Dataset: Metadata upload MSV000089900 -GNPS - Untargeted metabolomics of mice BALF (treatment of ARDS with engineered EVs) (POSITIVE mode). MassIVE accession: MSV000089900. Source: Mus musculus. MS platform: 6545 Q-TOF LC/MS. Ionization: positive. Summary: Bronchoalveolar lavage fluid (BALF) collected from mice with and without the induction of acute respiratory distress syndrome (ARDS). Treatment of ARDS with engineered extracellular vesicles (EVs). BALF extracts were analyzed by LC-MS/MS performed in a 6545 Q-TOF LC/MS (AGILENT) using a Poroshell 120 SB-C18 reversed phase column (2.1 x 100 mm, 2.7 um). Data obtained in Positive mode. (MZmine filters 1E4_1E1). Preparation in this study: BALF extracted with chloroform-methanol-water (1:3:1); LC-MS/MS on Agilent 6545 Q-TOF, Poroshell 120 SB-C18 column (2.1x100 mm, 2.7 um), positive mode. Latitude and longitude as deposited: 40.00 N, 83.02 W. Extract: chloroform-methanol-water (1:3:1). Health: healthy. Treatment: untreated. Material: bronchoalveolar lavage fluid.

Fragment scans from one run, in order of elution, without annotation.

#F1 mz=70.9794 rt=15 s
|M/Z|Relative|
|-----|-----|
|70.9442|1|
|70.9805|24|
|71.0487|100|
|71.0910|1|

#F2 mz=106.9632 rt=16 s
|M/Z|Relative|
|-----|-----|
|59.0057|50|
|60.9852|65|
|68.9804|15|
|70.9807|68|
|72.9383|22|
|72.9676|25|
|75.0019|80|
|77.0179|34|
|78.9830|23|
|78.9983|17|
|88.9524|100|
|88.9800|16|
|89.0174|52|
|97.9596|27|

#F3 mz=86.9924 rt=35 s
|M/Z|Relative|
|-----|-----|
|68.9819|96|
|86.9927|100|

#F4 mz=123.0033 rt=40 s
|M/Z|Relative|
|-----|-----|
|84.9569|2|
|86.9617|16|
|86.9937|7|
|90.9769|5|
|90.9950|1|
|95.0066|22|
|95.0435|1|
|104.9647|9|
|105.0023|7|
|108.9407|4|
|123.0024|100|

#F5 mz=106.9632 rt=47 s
|M/Z|Relative|
|-----|-----|
|58.9674|26|
|59.0067|61|
|60.9865|43|
|67.9743|14|
|70.9787|78|
|73.9490|11|
|75.0016|57|
|77.0173|45|
|78.9842|30|
|84.9595|8|
|88.9538|100|
|88.9802|12|
|89.0169|32|
|93.0128|11|

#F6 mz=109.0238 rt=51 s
|M/Z|Relative|
|-----|-----|
|58.9521|3|
|62.9802|15|
|76.9959|10|
|79.0150|46|
|79.0997|2|
|80.9613|13|
|80.9914|47|
|81.0244|2|
|84.9628|4|
|90.9779|37|
|91.0116|4|
|109.0238|100|

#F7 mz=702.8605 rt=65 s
|M/Z|Relative|
|-----|-----|
|90.9762|9|
|158.9627|13|
|226.9505|100|
|227.9561|2|
|294.9378|14|
|362.9248|31|
|430.9114|18|
|498.9004|4|

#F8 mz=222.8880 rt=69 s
|M/Z|Relative|
|-----|-----|
|96.9192|14|
|164.9276|65|
|164.9632|3|
|222.8889|100|

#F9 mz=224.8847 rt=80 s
|M/Z|Relative|
|-----|-----|
|96.9190|9|
|135.0052|23|
|164.9293|67|
|164.9725|2|
|208.8730|5|
|224.8855|100|

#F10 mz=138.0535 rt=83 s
|M/Z|Relative|
|-----|-----|
|80.9466|24|
|92.0497|18|
|94.0646|41|
|138.0546|100|

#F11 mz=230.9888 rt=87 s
|M/Z|Relative|
|-----|-----|
|80.9462|19|
|115.0335|100|
|193.2312|9|

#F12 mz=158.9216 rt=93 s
|M/Z|Relative|
|-----|-----|
|61.0389|11|
|87.0284|8|
|118.9664|1|
|158.9227|100|

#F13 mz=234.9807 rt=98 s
|M/Z|Relative|
|-----|-----|
|59.8951|3|
|80.9476|12|
|104.9905|23|
|115.0352|11|
|132.9863|3|
|142.9470|10|
|142.9686|3|
|162.9971|44|
|163.0629|1|
|234.9828|100|

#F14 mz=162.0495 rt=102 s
|M/Z|Relative|
|-----|-----|
|60.0797|100|
|85.0503|16|
|103.0354|45|
|162.0486|46|

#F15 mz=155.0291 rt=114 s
|M/Z|Relative|
|-----|-----|
|50.9814|12|
|55.0186|67|
|56.0206|4|
|56.9637|46|
|64.9684|4|
|64.9968|100|
|66.9853|12|
|68.9647|8|
|100.9913|54|
|110.9758|91|
|111.9769|14|
|116.9900|9|
|128.9844|61|
|147.0000|11|

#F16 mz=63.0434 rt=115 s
|M/Z|Relative|
|-----|-----|
|62.9610|100|
|62.9837|3|

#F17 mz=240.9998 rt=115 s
|M/Z|Relative|
|-----|-----|
|122.9725|12|
|124.9360|14|
|132.9776|10|
|139.0242|3|
|141.0228|12|
|142.9460|100|
|150.9679|35|
|157.0347|13|
|159.0371|22|
|168.9747|16|
|185.0250|5|
|185.0966|3|
|223.0678|15|

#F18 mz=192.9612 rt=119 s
|M/Z|Relative|
|-----|-----|
|80.9469|22|
|128.9868|2|
|135.0021|100|
|161.0020|2|
|174.9890|23|
|192.9638|83|

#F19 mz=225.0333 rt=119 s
|M/Z|Relative|
|-----|-----|
|56.9634|7|
|99.0629|29|
|114.9962|57|
|116.9897|44|
|133.0088|21|
|135.0024|100|
|143.0140|17|
|153.0121|24|
|159.0233|7|
|161.0180|65|
|164.9287|55|
|177.0351|24|
|179.0309|68|
|205.0281|32|

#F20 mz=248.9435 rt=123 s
|M/Z|Relative|
|-----|-----|
|55.0183|77|
|68.9812|35|
|80.9469|42|
|113.0041|71|
|129.0005|28|
|139.0193|29|
|140.9250|74|
|157.0344|100|
|157.0577|15|
|158.9094|17|
|159.0143|79|
|175.9820|44|
|184.8728|86|
|232.0817|36|

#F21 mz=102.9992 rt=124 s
|M/Z|Relative|
|-----|-----|
|84.9594|100|
|102.9992|38|

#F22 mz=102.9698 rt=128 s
|M/Z|Relative|
|-----|-----|
|84.9591|100|
|102.9701|12|

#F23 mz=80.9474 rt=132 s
|M/Z|Relative|
|-----|-----|
|65.9916|2|
|66.9822|1|
|80.9476|100|

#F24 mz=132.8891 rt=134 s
|M/Z|Relative|
|-----|-----|
|56.9409|12|
|68.9815|3|
|86.9537|23|
|88.9683|91|
|100.9914|18|
|101.0078|100|
|114.9438|5|
|114.9865|51|
|115.0364|12|
|119.0173|19|
|130.9454|7|
|132.8891|32|

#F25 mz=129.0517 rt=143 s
|M/Z|Relative|
|-----|-----|
|56.9419|28|
|56.9631|25|
|68.9955|100|
|69.0586|8|
|87.0057|22|
|97.0049|25|
|100.9909|17|

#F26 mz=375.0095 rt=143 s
|M/Z|Relative|
|-----|-----|
|80.9434|6|
|163.9743|7|
|191.0164|16|
|206.9813|100|
|233.9951|5|
|249.9882|9|
|288.9958|16|
|300.9454|10|
|304.0082|11|
|310.9434|5|
|324.8869|10|
|332.0046|79|
|357.9490|5|
|375.0074|33|

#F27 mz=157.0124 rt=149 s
|M/Z|Relative|
|-----|-----|
|106.9553|16|
|111.0025|20|
|111.0406|6|
|113.0042|23|
|114.9990|12|
|124.9221|20|
|124.9822|14|
|134.0069|11|
|138.8764|11|
|138.9657|32|
|139.0021|100|
|140.0691|6|
|141.0330|37|
|157.0098|63|

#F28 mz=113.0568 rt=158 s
|M/Z|Relative|
|-----|-----|
|66.9841|23|
|70.0342|46|
|76.9279|100|
|76.9628|31|
|76.9964|41|
|84.9587|37|
|84.9874|4|
|84.9956|2|
|92.9948|45|
|94.9724|7|
|95.0047|73|
|95.0571|5|

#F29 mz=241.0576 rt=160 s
|M/Z|Relative|
|-----|-----|
|61.0393|18|
|84.0807|1|
|142.9483|5|
|181.0238|16|
|190.9292|1|
|204.8885|3|
|208.9094|2|
|212.8699|1|
|222.8978|1|
|222.9750|1|
|241.0572|100|

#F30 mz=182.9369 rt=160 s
|M/Z|Relative|
|-----|-----|
|118.9191|14|
|136.9309|60|
|150.8533|2|
|154.8967|5|
|154.9384|7|
|162.9818|6|
|164.9329|8|
|165.0004|10|
|182.9348|100|
